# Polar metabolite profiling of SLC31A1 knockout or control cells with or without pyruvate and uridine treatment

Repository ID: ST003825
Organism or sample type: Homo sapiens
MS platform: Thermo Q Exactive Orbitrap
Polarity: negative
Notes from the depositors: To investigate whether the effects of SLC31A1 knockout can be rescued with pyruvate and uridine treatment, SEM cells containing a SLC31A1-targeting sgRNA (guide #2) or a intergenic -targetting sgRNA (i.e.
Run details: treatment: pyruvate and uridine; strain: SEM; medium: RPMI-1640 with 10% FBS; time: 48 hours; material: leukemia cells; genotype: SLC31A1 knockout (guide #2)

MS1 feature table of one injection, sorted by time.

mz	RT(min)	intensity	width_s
75.009	0.22	4.4e5	10
99.009	0.41	2.6e5	6
135.030	0.55	6.1e5	64
194.906	0.55	3.4e5	66
272.883	0.55	1.1e5	29
116.929	0.60	4.0e5	11
75.009	0.62	4.3e5	6
99.009	0.79	2.8e5	56
75.009	0.89	4.6e5	11
75.009	1.03	4.0e5	11
75.009	1.14	4.1e5	8
865.510	1.45	1.8e5	8
819.523	1.45	1.3e5	8
867.524	1.45	1.2e5	6
821.537	1.45	9.4e4	6
869.537	1.45	7.6e4	6
332.174	1.47	1.1e5	8
465.305	1.47	9.5e4	8
747.521	1.48	4.3e5	11
484.306	1.48	3.4e5	9
775.556	1.48	1.5e5	6
773.540	1.48	9.5e4	8
463.265	1.49	7.6e4	9
325.185	1.50	1.5e6	9
788.551	1.50	1.3e6	7
311.169	1.50	1.2e6	9
654.305	1.50	1.2e6	9
883.541	1.50	8.5e5	9
339.200	1.50	4.1e5	9
834.533	1.50	4.0e5	9
836.552	1.50	3.7e5	9
760.520	1.50	3.6e5	6
786.535	1.50	3.4e5	9
838.567	1.50	2.7e5	8
810.534	1.50	2.6e5	9
861.557	1.50	2.0e5	8
626.274	1.50	1.9e5	9
857.525	1.50	1.8e5	6
812.549	1.50	1.8e5	9
863.571	1.50	1.8e5	6
98.398	1.50	1.5e5	7
945.362	1.50	1.4e5	7
911.570	1.50	1.2e5	9
534.302	1.50	1.1e5	9
434.309	1.50	1.1e5	12
909.556	1.50	1.1e5	6
913.586	1.50	1.1e5	8
393.770	1.50	1.0e5	12
353.200	1.50	9.7e4	5
774.545	1.50	8.6e4	15
859.539	1.50	8.4e4	5
265.148	1.52	2.3e5	7
284.260	1.53	7.7e5	9
748.533	1.53	3.2e5	18
269.249	1.53	1.5e5	12
746.516	1.53	1.1e5	15
298.943	1.53	1.0e5	9
462.257	1.53	8.0e4	4
297.153	1.54	6.2e5	9
422.938	1.54	5.3e5	9
423.056	1.54	4.9e5	21
422.950	1.54	4.8e5	8
350.014	1.54	2.4e5	10
328.286	1.54	1.8e5	9
423.074	1.54	1.7e5	12
277.991	1.54	9.7e4	8
289.024	1.54	7.7e4	10
364.987	1.55	1.5e6	9
766.546	1.55	8.2e5	53
281.249	1.55	7.1e5	9
764.529	1.55	6.0e5	10
312.291	1.55	5.0e5	9
722.517	1.55	4.3e5	24
224.002	1.55	4.2e5	7
305.019	1.55	2.5e5	7
383.008	1.55	1.9e5	10
122.991	1.55	1.7e5	4
282.280	1.55	1.6e5	6
248.582	1.55	1.4e5	7
866.562	1.55	1.3e5	21
182.028	1.55	1.2e5	7
289.980	1.55	1.1e5	6
225.010	1.55	1.1e5	9
421.037	1.55	8.7e4	8
150.015	1.55	8.3e4	6
294.982	1.55	8.2e4	4
253.217	1.55	7.3e4	15
423.221	1.57	1.3e5	8
230.995	1.57	7.2e4	11
454.969	1.57	1.4e6	10
276.988	1.57	7.8e5	9
180.013	1.57	6.1e5	32
750.551	1.57	4.5e5	56
212.002	1.57	3.8e5	38
447.135	1.57	3.5e5	9
151.981	1.57	2.3e5	32
738.511	1.57	2.2e5	7
168.966	1.57	2.1e5	38
485.991	1.57	1.9e5	9
382.999	1.57	1.9e5	7
105.751	1.57	1.9e5	10
108.003	1.57	1.8e5	6
422.767	1.57	1.7e5	9
94.753	1.57	1.7e5	31
337.013	1.57	1.6e5	7
179.017	1.57	1.6e5	10
388.061	1.57	1.2e5	8
94.114	1.57	1.1e5	7
895.595	1.57	1.0e5	13
698.562	1.57	1.0e5	16
106.996	1.57	1.0e5	27
297.244	1.57	1.0e5	8
740.526	1.57	9.4e4	9
536.504	1.57	8.4e4	11
303.233	1.57	8.4e4	12
278.984	1.57	7.9e4	7
279.233	1.57	7.5e4	13
94.113	1.57	7.3e4	7
168.984	1.57	7.2e4	13
347.035	1.59	1.4e6	9
349.009	1.59	1.4e6	9
382.006	1.59	1.1e6	10
336.328	1.59	6.1e5	10
260.992	1.59	4.5e5	9
420.034	1.59	3.7e5	8
248.080	1.59	3.6e5	11
391.025	1.59	3.1e5	11
379.072	1.59	1.7e5	10
378.942	1.59	1.6e5	9
257.990	1.59	1.3e5	10
422.754	1.59	1.0e5	6
241.217	1.59	9.6e4	9
265.029	1.60	1.1e6	9
275.979	1.60	8.2e5	10
408.981	1.60	7.4e5	11
870.593	1.60	6.3e5	31
335.009	1.60	6.1e5	30
818.560	1.60	6.1e5	21
868.577	1.60	5.5e5	19
378.987	1.60	5.2e5	7
842.562	1.60	4.7e5	15
793.548	1.60	4.2e5	19
259.984	1.60	3.6e5	28
227.202	1.60	3.1e5	25
336.020	1.60	2.9e5	10
798.253	1.60	2.9e5	9
185.969	1.60	2.1e5	52
122.991	1.60	1.7e5	13
892.577	1.60	1.6e5	13
290.990	1.60	1.6e5	12
363.978	1.60	1.5e5	11
309.985	1.60	1.2e5	9
176.028	1.60	1.0e5	50
316.011	1.60	9.9e4	9
394.007	1.60	8.7e4	13
288.015	1.60	7.6e4	12
341.061	1.62	1.3e5	8
239.129	1.62	8.4e4	10
894.592	1.62	1.7e5	13
274.003	1.62	1.7e5	9
845.581	1.62	1.5e5	21
503.972	1.62	1.2e5	4
832.575	1.62	1.0e5	12
244.986	1.62	8.4e4	7
392.028	1.62	7.8e4	10
87.045	1.62	7.7e4	7
792.544	1.65	8.2e5	22
309.171	1.65	5.9e5	10
847.597	1.65	4.6e5	43
205.160	1.65	2.1e5	50
806.560	1.65	1.3e5	19
230.986	1.65	1.1e5	10
223.029	1.65	9.6e4	12
96.009	1.65	7.9e4	10
816.544	1.65	7.8e4	7
819.564	1.67	3.3e5	18
872.606	1.67	1.8e5	46
896.607	1.67	1.3e5	27
233.155	1.67	1.3e5	13
854.598	1.67	1.1e5	21
258.008	1.69	1.9e5	7
426.988	1.69	1.3e5	6
269.139	1.69	8.9e4	10
239.060	1.69	8.1e4	15
846.594	1.70	1.0e6	37
844.577	1.70	2.6e5	22
154.005	1.70	9.0e4	7
616.475	1.70	7.8e4	12
239.140	1.70	7.4e4	28
763.567	1.72	5.8e5	28
257.981	1.72	2.7e5	4
860.616	1.72	1.2e5	43
776.562	1.72	8.1e4	10
761.552	1.72	7.6e4	15
794.556	1.75	2.1e5	40
112.988	1.75	1.9e5	12
770.060	1.75	1.1e5	7
888.571	1.75	8.1e4	16
584.359	1.77	1.7e5	9
154.995	1.77	9.1e4	22
